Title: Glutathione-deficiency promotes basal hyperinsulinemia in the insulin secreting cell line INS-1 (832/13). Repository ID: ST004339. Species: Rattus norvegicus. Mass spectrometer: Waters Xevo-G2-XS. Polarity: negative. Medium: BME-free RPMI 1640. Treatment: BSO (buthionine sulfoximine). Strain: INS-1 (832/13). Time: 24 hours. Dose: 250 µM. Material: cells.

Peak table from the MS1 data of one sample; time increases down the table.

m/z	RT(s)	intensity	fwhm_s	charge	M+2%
835.075	297	3.3e4	2	1	-
483.323	297	2.8e4	1	-	-
565.344	297	2.5e4	1	-	-
989.194	297	2.3e4	1	1	-
753.072	297	2.2e4	2	-	-
1071.197	297	1.5e4	2	-	-
587.084	297	1.2e4	2	-	-
671.070	297	9.4e3	2	-	-
917.082	297	3.4e4	2	1	-
1081.089	297	3.4e4	2	1	-
999.084	297	3.2e4	2	1	-
374.143	297	1.9e4	4	1	-
141.291	297	9.2e3	2	-	-
478.972	297	7.5e3	3	-	-
396.970	297	6.3e3	3	-	-
330.998	297	5.5e3	4	-	-
751.097	297	4.9e3	2	-	-
1076.963	298	2.1e4	3	1	-
1158.966	298	2.0e4	4	1	-
994.957	298	1.3e4	3	1	-
926.969	298	1.0e4	4	-	-
495.005	298	1.0e4	5	-	-
1164.091	298	8.9e3	2	-	-
456.143	298	8.3e3	4	-	-
778.967	298	8.2e3	5	-	-
413.000	298	8.0e3	5	-	-
1144.957	298	7.2e3	3	-	-
1062.954	298	6.6e3	3	-	-
246.981	298	6.4e3	3	-	-
696.955	298	6.3e3	5	-	-
912.957	298	5.3e3	3	-	-
546.958	298	5.1e3	3	-	-
642.980	298	6.8e4	5	1	5
792.972	298	3.6e4	6	1	-
1090.977	298	3.0e4	5	1	13
560.978	298	2.8e4	5	1	9
710.970	298	2.5e4	6	1	-
1008.973	298	2.0e4	4	1	20
628.964	298	1.4e4	6	1	-
263.013	298	1.1e4	8	-	-
942.974	298	1.0e4	6	-	-
860.971	298	9.0e3	4	-	-
112.984	298	8.2e3	11	-	-
914.988	298	5.6e3	4	-	-
975.123	298	6.5e4	3	1	13
1038.984	298	3.9e4	10	1	-
874.977	298	3.5e4	6	-	-
1172.981	298	2.8e4	6	1	15
59.014	298	2.0e4	22	-	-
194.988	298	1.5e4	10	-	-
143.020	298	1.3e4	22	-	-
658.999	298	1.1e4	9	-	-
577.001	298	1.1e4	4	-	-
1024.974	298	9.7e3	8	-	-
359.998	298	9.4e3	22	-	-
362.981	298	6.5e3	11	-	-
832.983	298	5.7e3	4	-	-
726.987	298	5.7e3	8	-	-
907.976	298	5.0e3	4	1	-
956.979	299	4.0e4	8	1	-
1057.129	299	3.7e4	4	1	14
1139.131	299	2.7e4	4	1	17
1121.989	299	8.6e3	18	-	-
808.993	299	7.7e3	4	-	-
538.147	299	5.9e3	3	-	-
873.986	299	5.0e3	4	-	-
922.983	299	6.3e3	9	-	-
620.149	299	5.9e3	3	-	-
444.981	299	5.8e3	5	-	-
840.978	299	5.4e3	19	-	-
890.990	299	1.0e4	7	-	-
1004.986	299	7.8e3	18	-	-
1188.978	299	6.7e3	10	-	-
1160.997	299	5.1e3	12	-	-
1120.989	300	3.3e4	11	-	-
823.005	300	1.7e4	6	1	-
741.004	300	1.3e4	9	-	-
1106.972	300	8.6e3	9	-	-
875.978	300	8.0e3	9	1	-
771.020	300	7.3e3	9	-	-
920.001	300	6.6e3	5	-	-
128.003	300	5.8e3	22	-	-
944.002	300	5.7e3	2	-	-
891.002	300	9.5e3	3	-	-
865.334	300	7.1e3	2	-	-
525.004	300	7.0e3	18	-	-
1078.986	300	5.0e3	7	-	-
223.292	300	1.2e4	7	-	-
223.170	301	6.3e4	10	-	-
388.391	301	2.5e4	16	-	-
306.200	301	1.8e4	17	-	-
455.228	301	4.6e4	8	-	-
919.001	301	2.9e4	5	-	-
1001.005	301	2.5e4	15	-	-
619.472	301	2.0e4	9	-	-
689.010	301	1.3e4	16	-	-
359.993	301	1.1e4	3	-	-
673.992	301	9.2e3	8	-	-
837.997	301	7.2e3	16	-	-
373.360	301	6.0e3	7	-	-
1173.984	302	5.8e3	10	-	-
224.021	302	8.3e4	19	1	-
1152.018	302	6.3e3	4	-	-
731.014	302	6.0e3	4	-	-
780.017	302	6.0e3	3	-	-
1108.013	302	5.8e3	5	-	-
567.002	302	5.6e3	3	-	-
457.016	302	2.3e4	18	-	-
1016.025	302	2.2e4	15	1	-
537.440	302	1.3e4	7	-	-
1168.991	302	1.1e4	18	-	-
622.028	302	8.2e3	7	-	-
526.987	302	7.1e3	9	-	-
944.015	302	6.7e3	2	-	-
701.507	302	1.5e4	13	-	-
935.023	302	9.9e3	15	-	-
701.151	302	6.7e3	14	-	-
1166.011	302	6.0e3	8	1	-
1069.017	303	2.8e4	18	-	-
976.119	303	5.2e3	4	-	-
388.226	303	5.2e4	16	-	-
470.433	303	3.0e4	15	-	-
470.538	303	1.5e4	15	-	-
470.255	303	1.0e4	15	-	-
783.313	303	3.0e4	14	-	-
608.986	303	9.0e3	19	-	-
1097.026	304	8.0e4	15	-	-
672.992	304	7.4e4	7	-	-
754.995	304	4.1e4	7	1	-
539.019	304	4.1e4	17	1	-
698.023	304	3.6e4	5	-	-
836.998	304	3.2e4	8	-	-
919.005	304	3.0e4	8	1	-
1083.009	304	2.1e4	15	1	-
1180.032	304	2.0e4	15	-	-
1165.016	304	1.8e4	11	-	-
607.007	304	1.3e4	15	-	-
1002.009	304	8.3e3	13	-	-
123.999	304	7.8e3	6	-	-
511.016	304	7.5e3	15	-	-
675.021	304	6.9e3	6	-	-
602.004	304	6.6e3	3	-	-
684.007	304	6.6e3	5	-	-
766.008	304	5.2e3	4	-	-
347.011	304	4.9e3	17	-	-
616.019	305	3.9e4	3	-	-
534.016	305	3.8e4	3	-	-
452.014	305	2.8e4	4	-	-
370.009	305	2.5e4	4	-	-
288.008	305	2.2e4	4	-	-
780.026	305	2.0e4	4	-	-
862.026	305	1.7e4	6	-	-
944.023	305	1.4e4	9	-	-
206.003	305	8.9e3	3	-	-
124.003	305	6.3e3	6	-	-
757.027	305	4.9e3	16	-	-
1026.011	305	1.0e4	7	-	-
1108.032	305	8.9e3	5	-	-
593.020	305	8.6e3	14	-	-
526.981	305	6.0e3	4	-	-
1017.028	305	7.8e3	11	-	-
1196.047	305	6.1e3	9	-	-
1020.007	305	5.8e3	15	-	-
225.021	306	1.5e4	4	-	-
1113.051	306	3.0e4	7	1	-
1152.032	307	7.6e3	13	-	-
1181.042	307	5.6e3	3	-	-
801.054	307	5.0e3	5	-	-
740.996	307	8.6e3	2	-	-
1150.021	308	8.5e4	16	1	-
690.989	308	1.0e4	6	-	-
1190.022	308	7.6e3	9	-	-
938.006	308	5.5e3	12	-	-
785.032	308	5.5e4	15	-	-
472.035	308	1.6e4	16	-	-
1102.006	308	8.1e3	12	-	-
868.037	308	7.5e3	15	-	-
1181.029	308	6.4e3	10	-	-
526.984	308	6.7e3	10	-	-
704.030	308	1.1e4	16	-	-
718.046	309	3.8e4	15	-	-
1184.010	309	8.2e3	16	-	-
1114.055	309	6.3e3	2	-	-
637.045	309	5.1e3	11	-	-
621.024	309	5.9e4	16	-	-
1179.030	309	6.3e4	15	-	-
836.998	309	1.4e4	7	-	-
865.330	309	1.2e4	13	-	-
947.348	309	8.5e3	13	-	-
147.065	309	5.7e3	7	-	-
1098.030	310	1.9e4	15	1	-
225.021	310	1.5e4	2	-	-
658.996	310	6.7e3	3	-	-
1108.020	310	6.3e3	4	-	-
801.057	310	4.9e3	2	-	-
1125.398	310	3.8e4	8	-	-
554.039	310	2.8e4	16	-	-
1043.642	310	8.8e3	8	-	-
961.199	310	8.6e3	8	-	-
716.805	310	5.6e4	11	-	-
